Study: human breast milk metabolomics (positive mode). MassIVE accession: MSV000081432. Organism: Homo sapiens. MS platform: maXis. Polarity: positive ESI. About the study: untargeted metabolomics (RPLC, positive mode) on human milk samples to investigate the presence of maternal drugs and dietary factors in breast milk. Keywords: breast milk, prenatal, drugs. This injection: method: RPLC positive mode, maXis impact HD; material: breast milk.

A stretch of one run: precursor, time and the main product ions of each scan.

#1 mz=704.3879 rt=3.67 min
* 542.2720;9999
* 110.0716;8149
* 266.1244;6855
* 379.2078;5234
* 183.1499;5219
* 361.1969;4692
* 155.0931;4006
* 205.1173;3896
* 252.1086;3718
* 543.2744;3547
* 169.1339;3530
* 320.1665;3264
* 211.1457;3110
* 320.6670;2766
* 280.1664;2558
* 136.0762;2519
* 448.2314;2282
* 230.1139;2043

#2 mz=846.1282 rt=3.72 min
* 169.1334;9999
* 228.1317;9457
* 365.2073;7499
* 691.3502;6103
* 448.2276;5786
* 205.1181;5654
* 183.1113;5629
* 110.0710;5610
* 230.1131;5449
* 280.1664;5317
* 211.1444;5292
* 252.1100;5024
* 804.4377;4978
* 426.2349;4865
* 484.2528;4663
* 532.7812;4594
* 464.2237;4548
* 568.8186;4460

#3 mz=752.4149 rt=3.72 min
* 226.1190;9999
* 227.1042;9086
* 169.0970;8393
* 268.1657;8193
* 340.1855;7543
* 339.2403;7280
* 367.2325;6977
* 480.3197;6933
* 566.3283;6259
* 200.1026;6240
* 183.0783;6196
* 166.0511;5151
* 204.1329;5063
* 199.1082;4108
* 226.1557;4108
* 200.1245;3781
* 604.3297;3781
* 170.1007;3740

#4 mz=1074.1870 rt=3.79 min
* 286.1770;9999
* 287.1764;2479
* 211.1444;2363
* 183.1505;2137
* 212.1501;1027
* 204.0889;993
* 86.0967;904
* 190.1357;897
* 366.1351;685
* 189.1217;657
* 686.4062;657
* 702.3034;568
* 244.0962;561
* 385.2392;541
* 120.9889;534
* 140.1655;527
* 269.1192;514
* 358.6934;514

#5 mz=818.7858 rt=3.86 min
* 199.1441;9999
* 226.1195;6176
* 171.1501;4990
* 197.1281;2798
* 312.2299;2536
* 169.1340;2248
* 340.1884;2098
* 136.0758;2070
* 183.1514;2070
* 115.0865;2024
* 211.1453;1893
* 198.1270;1819
* 341.1882;1614
* 226.1563;1567
* 227.1049;1567
* 200.1473;1539
* 443.2373;1213
* 565.2968;1166

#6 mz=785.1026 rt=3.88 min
* 199.1452;9999
* 226.1201;6879
* 171.1496;6664
* 169.1337;6249
* 200.1485;2900
* 198.1265;2614
* 226.1546;2396
* 197.1291;2328
* 340.1876;2270
* 136.0778;1926
* 227.1222;1881
* 129.1045;1754
* 312.2278;1639
* 211.1464;1376
* 720.3871;1376
* 169.0992;1307
* 452.2169;1250
* 244.1288;1158

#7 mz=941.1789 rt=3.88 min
* 268.1658;9999
* 367.2348;7035
* 169.0984;6850
* 226.1215;6010
* 679.4107;5488
* 200.1028;4860
* 467.2631;4301
* 566.3297;4221
* 480.3173;3989
* 169.1322;3488
* 368.1908;2744
* 422.2404;2593
* 339.2370;2464
* 269.1700;2384
* 452.3254;2361
* 183.0795;2302
* 240.1700;2035
* 211.1446;1942

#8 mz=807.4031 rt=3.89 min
* 286.1767;9999
* 159.1134;4831
* 183.1490;4809
* 211.1453;3708
* 287.1790;3156
* 136.0767;2267
* 189.1252;2246
* 212.1432;2182
* 286.2088;1991
* 169.0966;1737
* 299.1373;1716
* 539.3039;1716
* 169.1353;1631
* 401.2304;1526
* 610.8344;1526
* 245.0869;1504
* 126.0545;1483
* 369.1479;1483

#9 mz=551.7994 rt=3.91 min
* 226.1185;9999
* 136.0755;4770
* 120.0811;4687
* 211.1469;4467
* 116.0733;2741
* 165.1010;2199
* 436.2536;2182
* 209.0933;2115
* 279.1358;2081
* 212.1443;2030
* 183.1501;1658
* 459.3224;1642
* 323.1760;1573
* 119.0486;1556
* 298.1686;1539
* 198.1199;1472
* 101.0787;1438
* 276.1341;1421

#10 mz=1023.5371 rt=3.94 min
* 204.0854;9999
* 186.0768;7153
* 366.1402;6845
* 138.0560;5776
* 126.0542;4721
* 168.0663;3903
* 598.3190;1589
* 169.0678;1483
* 110.0697;1400
* 183.1533;1400
* 227.1789;1305
* 205.1177;1282
* 187.0725;1210
* 407.1718;1186
* 448.2299;1174
* 205.0888;1163
* 367.1461;1127
* 87.0567;1080

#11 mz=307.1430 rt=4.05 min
* 209.0703;9999
* 191.0603;6093
* 173.0469;3457
* 112.9896;1444
* 247.0836;1398
* 265.0987;1351
* 155.0361;1072
* 149.0156;1025
* 192.0599;1006
* 131.0009;941
* 156.0438;810
* 210.0739;718
* 123.0265;671
* 235.0315;671
* 167.0246;624
* 100.9867;615
* 173.0065;606
* 150.0170;596

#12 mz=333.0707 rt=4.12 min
* 333.0685;9999
* 124.1137;3957
* 156.0196;1604
* 96.0856;1498
* 105.0378;1444
* 171.1325;1266
* 246.0293;1247
* 243.2001;1141
* 250.0113;1123
* 89.0580;1088
* 123.1215;1069
* 109.0523;1052
* 181.0552;998
* 233.0069;998
* 149.0574;980
* 258.9694;945
* 236.8927;909
* 163.9746;873

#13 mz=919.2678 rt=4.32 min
* 169.1327;9999
* 136.0754;9438
* 211.1456;8217
* 342.2240;7465
* 313.1907;7372
* 110.0731;7275
* 282.1807;6762
* 448.2253;6572
* 409.2419;6430
* 426.2364;6288
* 155.0896;5820
* 183.1528;5776
* 197.1257;5541
* 360.1904;5493
* 365.7033;5493
* 470.2829;5444
* 729.3945;5302
* 101.0699;5117

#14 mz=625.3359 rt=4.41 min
* 622.0294;9999
* 623.0333;4934
* 540.0034;2207
* 263.1388;1238
* 211.1440;1041
* 541.0062;1021
* 459.2940;995
* 413.9803;962
* 120.0807;870
* 226.1199;856
* 291.9380;837
* 183.1487;823
* 393.9704;784
* 455.9890;745
* 415.9658;685
* 214.0932;672
* 477.0028;652
* 392.9758;646

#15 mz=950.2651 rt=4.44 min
* 862.4657;9999
* 169.1335;9677
* 197.1291;8900
* 211.1444;7182
* 572.3289;6513
* 325.2148;6352
* 226.1175;5712
* 282.1808;5683
* 205.1191;5551
* 136.0775;5200
* 280.1662;5200
* 110.0714;4987
* 269.1881;4826
* 367.2334;4772
* 268.1684;4665
* 305.1801;4558
* 410.2376;4316
* 939.5720;4289

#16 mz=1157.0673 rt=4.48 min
* 169.1335;9999
* 366.1388;7460
* 226.1186;5302
* 205.1168;4563
* 426.2341;4099
* 138.0551;4016
* 129.1026;3579
* 572.3274;3388
* 230.1167;3332
* 502.8208;3278
* 204.0884;3225
* 1143.6538;3225
* 211.1464;3169
* 340.1693;3032
* 86.0971;3005
* 227.1671;2978
* 486.2337;2868
* 456.7672;2842

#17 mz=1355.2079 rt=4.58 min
* 336.1560;9999
* 138.0534;7016
* 204.0869;4689
* 144.0636;2527
* 979.4830;2381
* 550.3326;2218
* 120.0841;2146
* 181.0998;1964
* 566.3221;1872
* 186.0832;1691
* 168.0621;1672
* 471.2637;1545
* 366.1441;1509
* 195.0773;1472
* 546.2916;1455
* 712.4117;1418
* 821.1031;1400
* 755.9117;1363

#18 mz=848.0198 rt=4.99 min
* 211.1456;9999
* 226.1198;9257
* 110.0742;7846
* 183.1488;7177
* 115.0865;6821
* 120.0798;6742
* 198.1239;6025
* 217.1339;5361
* 129.1015;5156
* 169.1339;5156
* 323.1704;4538
* 155.1171;4255
* 308.1972;4152
* 280.1654;4128
* 354.1769;4101
* 282.1793;3872
* 339.2050;3794
* 342.1765;3794

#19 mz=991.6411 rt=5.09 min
* 226.1192;9999
* 169.1339;4314
* 136.0764;4296
* 226.1585;3974
* 110.0717;3796
* 211.1438;3779
* 115.0880;3174
* 228.1371;3049
* 227.1078;2976
* 183.1510;2780
* 295.1755;2710
* 198.1272;2690
* 453.2437;2619
* 245.1265;2531
* 324.2304;2442
* 507.2296;2300
* 354.1815;2246
* 579.2936;2157

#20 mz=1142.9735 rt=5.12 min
* 226.1200;9999
* 318.1418;5663
* 197.1281;5551
* 211.1460;4741
* 187.1078;4697
* 323.1721;4563
* 183.1504;4426
* 212.1491;4157
* 470.2369;3933
* 578.3068;3820
* 824.4673;3708
* 198.1255;3371
* 136.0741;3347
* 677.8645;3259
* 101.0736;3235
* 344.1998;3147
* 579.3025;3147
* 436.2609;3078

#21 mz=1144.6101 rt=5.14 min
* 226.1198;9999
* 183.1490;4599
* 187.1086;3347
* 211.1419;3318
* 598.2974;3274
* 169.1319;2590
* 511.2894;2531
* 297.1556;2314
* 198.1256;2154
* 624.3623;2154
* 177.1012;2125
* 115.0918;2096
* 227.1230;2096
* 280.1609;2052
* 566.3303;1907
* 257.1225;1863
* 426.2277;1863
* 579.3038;1833

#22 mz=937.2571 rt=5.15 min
* 183.1505;9999
* 229.1536;7548
* 226.1186;7280
* 187.1103;5707
* 198.1212;3415
* 262.1243;3347
* 227.1271;3325
* 159.0889;3213
* 367.2336;3213
* 136.0767;3122
* 133.0839;2876
* 183.1140;2673
* 211.1430;2585
* 324.2286;2561
* 340.1888;2539
* 550.2942;2517
* 245.1313;2472
* 169.1001;2405

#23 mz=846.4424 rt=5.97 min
* 119.0859;9999
* 437.1931;9550
* 415.2093;7753
* 135.0816;6489
* 281.1376;3510
* 129.0568;1703
* 416.2113;1625
* 111.0442;1605
* 147.0638;1216
* 120.0904;992
* 204.0855;856
* 134.0720;846
* 431.0035;729
* 118.0746;691
* 439.1994;691
* 249.0236;671
* 424.2580;671
* 463.2971;662

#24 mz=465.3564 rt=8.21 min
* 465.3537;9999
* 353.2276;1474
* 111.0708;1290
* 88.9793;1122
* 245.1085;1089
* 226.2471;1072
* 107.9651;1039
* 279.1502;1005
* 206.9236;988
* 181.1666;938
* 209.0795;938
* 239.1480;938
* 254.8732;938
* 240.1637;904
* 288.8715;904
* 383.3244;888
* 172.1004;871
* 293.1475;854

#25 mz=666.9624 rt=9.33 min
* 87.0460;9999
* 232.1668;6308
* 262.8659;6230
* 342.2104;6230
* 128.0909;5615
* 184.9208;5615
* 203.1306;5615
* 83.0850;5537
* 665.4163;5307
* 88.0474;5156
* 135.0031;5000
* 623.0479;5000
* 240.0932;4921
* 646.9262;4921
* 510.3376;4846
* 235.1629;4692
* 313.1995;4692
* 371.2488;4692

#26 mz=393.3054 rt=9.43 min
* 149.0279;9999
* 393.3034;2863
* 150.0301;2522
* 281.1812;1876
* 391.2156;1039
* 158.9745;1014
* 227.0865;963
* 106.0671;862
* 163.0696;849
* 124.9990;798
* 125.0768;760
* 350.3426;760
* 135.0962;735
* 150.9930;735
* 168.0439;723
* 264.2938;723
* 338.8376;710
* 363.2663;710

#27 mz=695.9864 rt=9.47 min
* 87.0467;9999
* 675.4674;6962
* 233.1787;4191
* 675.9620;3796
* 145.0882;3266
* 186.8954;2805
* 118.1009;2541
* 89.9383;2507
* 158.1325;2507
* 175.1353;2507
* 117.0945;2442
* 533.3464;2442
* 676.4611;2344
* 243.8923;2278
* 520.8129;2278
* 257.1369;2243
* 327.8347;2210
* 324.9007;2112

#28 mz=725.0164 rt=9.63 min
* 203.1326;9999
* 87.0467;7280
* 261.1814;5161
* 117.0953;4099
* 704.4852;3781
* 352.8112;3357
* 264.1798;2827
* 515.3376;2827
* 88.0524;2651
* 342.2301;2580
* 233.1755;2367
* 359.2181;2367
* 287.6917;2297
* 537.7922;2226
* 163.0087;2191
* 175.0438;2191
* 371.2478;2191
* 451.7325;2191

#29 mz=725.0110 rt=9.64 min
* 87.0470;9999
* 705.5103;4702
* 704.4774;3999
* 342.2144;3789
* 592.3957;3789
* 341.2066;3508
* 284.8233;3474
* 359.2147;3298
* 649.4379;3088
* 200.1415;2912
* 506.3502;2807
* 704.9703;2702
* 117.0904;2666
* 203.1307;2632
* 591.3834;2632
* 533.3708;2597
* 707.4617;2561
* 698.4598;2491

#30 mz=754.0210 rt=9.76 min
* 87.0452;9999
* 117.0947;5361
* 203.1295;5039
* 233.1762;4399
* 107.9685;3640
* 573.3789;3520
* 120.0912;3479
* 261.1764;3401
* 203.1548;3200
* 226.9572;3159
* 472.3100;2920
* 301.2237;2800
* 479.1081;2800
* 200.1275;2719
* 417.2425;2719
* 506.6790;2680
* 226.9022;2639
* 88.0491;2600

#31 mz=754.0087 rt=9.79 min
* 203.1286;9999
* 87.0450;7621
* 733.4894;3999
* 261.1703;3886
* 273.1350;3774
* 175.1334;3659
* 233.1730;3584
* 734.5028;3584
* 319.2099;3359
* 107.9671;3208
* 418.2509;3132
* 88.0470;3056
* 200.1253;2905
* 733.8834;2868
* 258.1578;2829
* 115.0784;2717
* 157.1260;2641
* 158.1315;2641

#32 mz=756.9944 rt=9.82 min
* 756.9942;9999
* 87.0443;3296
* 184.0753;1390
* 365.1053;1328
* 733.4933;1242
* 87.0621;1181
* 284.8247;1131
* 226.9506;1107
* 342.1885;996
* 475.3007;959
* 533.3245;959
* 707.4462;898
* 230.9263;886
* 107.9712;873
* 158.9575;836
* 284.1172;824
* 206.1408;812
* 282.9692;812

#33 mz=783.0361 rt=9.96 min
* 203.1302;9999
* 87.0448;8554
* 261.1694;4780
* 320.2212;3552
* 204.1313;3271
* 475.3116;3049
* 689.4599;2988
* 365.0978;2861
* 117.0899;2798
* 175.1402;2766
* 763.0088;2737
* 733.0831;2705
* 291.2114;2673
* 707.4637;2673
* 763.5076;2610
* 369.7904;2422
* 649.4209;2422
* 762.5231;2422

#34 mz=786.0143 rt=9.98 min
* 786.0159;9999
* 762.5092;1603
* 763.0026;1580
* 87.0446;1214
* 204.1312;1087
* 533.3209;1065
* 203.1254;973
* 258.1623;973
* 457.2759;973
* 341.1905;962
* 90.9763;904
* 764.5101;893
* 89.0477;847
* 310.8465;847
* 153.0564;836
* 97.0664;824
* 348.7457;802
* 475.2993;802

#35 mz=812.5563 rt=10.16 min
* 87.0446;9999
* 203.1254;6454
* 115.0777;5000
* 341.1944;4104
* 417.2483;3545
* 791.5448;3545
* 261.1679;3469
* 475.2849;3359
* 88.0516;3320
* 200.1235;3098
* 200.1598;2873
* 319.2116;2761
* 464.7350;2685
* 649.4167;2685
* 287.6830;2649
* 221.1332;2536
* 399.2351;2536
* 591.3948;2536

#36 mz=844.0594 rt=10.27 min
* 844.0590;9999
* 145.0878;1483
* 203.1316;1332
* 261.1692;1168
* 87.0441;1154
* 177.1202;1154
* 533.3340;1154
* 233.1778;1126
* 117.0889;1057
* 399.2385;1030
* 649.7668;1002
* 89.0452;961
* 707.4504;934
* 139.0712;920
* 157.1187;920
* 259.0159;906
* 88.0482;879
* 229.1441;879

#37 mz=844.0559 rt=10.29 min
* 844.0583;9999
* 203.1286;2109
* 87.0461;2043
* 200.1209;1530
* 117.0917;1431
* 145.0862;1409
* 649.4020;1333
* 319.2144;1071
* 765.5066;1027
* 841.5774;983
* 197.1177;973
* 371.2438;939
* 313.1883;928
* 475.2937;874
* 792.0532;874
* 573.3690;852
* 472.9007;841
* 229.1413;830

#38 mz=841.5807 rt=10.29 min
* 87.0442;9999
* 200.1228;6498
* 203.1264;4919
* 261.1676;3984
* 233.1739;3850
* 291.2165;3689
* 533.3286;3476
* 145.0914;3208
* 377.2612;3154
* 592.3777;2995
* 341.2007;2968
* 706.4313;2968
* 417.2355;2032
* 115.0764;2005
* 221.0008;1979
* 348.1629;1979
* 766.4920;1979
* 707.4476;1925

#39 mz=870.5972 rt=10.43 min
* 145.0903;9999
* 87.0445;9921
* 823.5319;9384
* 200.1219;7997
* 203.1270;6459
* 88.0499;6308
* 475.2859;6230
* 99.0822;5844
* 417.2400;5844
* 534.3466;5537
* 97.1310;5385
* 134.0168;5229
* 255.1633;5229
* 259.1628;5229
* 633.1376;5229
* 117.0895;5000
* 203.1779;5000
* 226.9565;4921

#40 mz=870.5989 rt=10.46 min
* 87.0446;9999
* 203.1288;6113
* 117.0905;5502
* 200.1235;5253
* 157.1225;5034
* 261.1759;4963
* 175.1335;3596
* 823.5391;3381
* 533.3389;3166
* 320.2194;3093
* 115.0751;2986
* 417.2374;2986
* 88.0498;2697
* 797.9088;2590
* 259.1240;2553
* 287.1945;2517
* 472.2302;2517
* 229.1372;2374

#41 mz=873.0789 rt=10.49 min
* 873.0793;9999
* 87.0443;3703
* 765.4891;2298
* 457.2886;1798
* 147.0929;1656
* 204.1359;1469
* 649.4032;1344
* 849.5746;1313
* 534.3335;1235
* 565.8482;1203
* 417.2597;1172
* 258.1783;1109
* 226.9541;1078
* 203.1271;1047
* 475.2830;1031
* 765.5327;1000
* 274.2141;985
* 99.0802;969

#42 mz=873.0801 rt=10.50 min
* 873.0787;9999
* 200.1266;1747
* 203.1310;1693
* 417.2502;1387
* 87.0451;1040
* 310.9485;1027
* 358.1748;1027
* 145.0869;1000
* 412.4280;960
* 226.9503;933
* 319.2240;933
* 117.0930;920
* 719.4927;920
* 230.1453;867
* 711.2307;867
* 850.0931;826
* 204.1343;814
* 229.1483;814

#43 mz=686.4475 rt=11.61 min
* 686.4453;9999
* 87.0433;3710
* 365.2216;3388
* 457.2789;2743
* 481.8104;2151
* 317.0904;2043
* 315.2806;2016
* 450.9841;1909
* 417.2487;1881
* 396.2864;1855
* 200.1204;1828
* 267.0552;1828
* 459.3002;1828
* 356.7152;1801
* 452.2810;1720
* 481.2576;1694
* 671.7922;1694
* 354.1518;1667

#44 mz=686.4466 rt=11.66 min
* 686.4436;9999
* 203.1299;3289
* 457.2715;2341
* 217.0880;2157
* 684.4481;1973
* 200.1294;1815
* 316.2139;1815
* 423.2632;1815
* 175.1363;1762
* 371.2301;1710
* 481.3114;1657
* 683.5974;1657
* 214.9844;1630
* 475.2918;1604
* 296.9583;1578
* 530.3447;1578
* 343.2216;1552
* 133.0888;1526

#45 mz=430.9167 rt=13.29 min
* 158.9674;9999
* 365.1062;5351
* 90.9774;5209
* 226.9539;2333
* 429.2930;2228
* 162.9998;2018
* 299.2009;1825
* 428.3130;1632
* 213.0110;1509
* 329.1710;1228
* 305.0956;1193
* 144.0239;1158
* 156.9574;1105
* 232.1649;1088
* 265.0016;1088
* 131.9773;1070
* 210.0506;1070
* 317.1813;1053

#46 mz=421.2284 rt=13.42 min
* 148.9830;9999
* 421.2239;4431
* 120.9891;3076
* 284.9625;2566
* 217.0815;2300
* 90.9751;2203
* 216.9650;2203
* 213.0164;2179
* 321.1437;2131
* 103.0160;1961
* 203.0375;1767
* 80.9506;1719
* 287.1624;1719
* 337.2377;1549
* 349.1910;1526
* 295.1591;1501
* 241.0704;1452
* 184.1137;1428

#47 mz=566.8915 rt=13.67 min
* 226.9519;9999
* 158.9656;5283
* 267.0455;2344
* 161.0169;2181
* 90.9771;1943
* 343.2251;1306
* 565.3464;1261
* 329.2042;1098
* 365.1319;1083
* 315.1947;1023
* 328.2276;1009
* 282.2919;979
* 162.0109;950
* 275.0474;950
* 277.9860;950
* 247.0890;920
* 162.9930;905
* 274.9749;905

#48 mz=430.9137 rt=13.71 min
* 365.1056;9999
* 158.9647;7089
* 226.9518;6938
* 90.9769;6865
* 429.3216;3252
* 343.2235;2414
* 213.0135;2148
* 366.1128;1940
* 172.0993;1863
* 429.3874;1673
* 87.0437;1426
* 428.3829;1406
* 231.0987;1388
* 429.2848;1350
* 135.0012;1312
* 364.2337;1293
* 316.9494;1255
* 160.0849;1236

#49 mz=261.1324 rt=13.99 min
* 261.1303;9999
* 161.0971;2990
* 107.9675;2386
* 121.0680;1933
* 183.0947;1284
* 139.0198;1072
* 105.0707;1057
* 91.0580;1012
* 112.0769;1012
* 218.1177;982
* 124.9103;967
* 136.0803;967
* 133.0627;951
* 132.0636;936
* 158.0821;936
* 191.0893;906
* 131.0832;891
* 140.0812;891

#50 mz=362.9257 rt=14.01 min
* 361.1504;9999
* 158.9681;7934
* 203.0533;7109
* 361.2297;5952
* 90.9779;5620
* 297.2417;5620
* 361.3009;5371
* 344.3520;5288
* 107.9649;5039
* 335.1920;5039
* 246.1142;4792
* 323.1897;4792
* 261.1434;4711
* 347.1700;4711
* 56.8912;4545
* 119.0071;4545
* 175.0805;4545
* 185.0422;4462
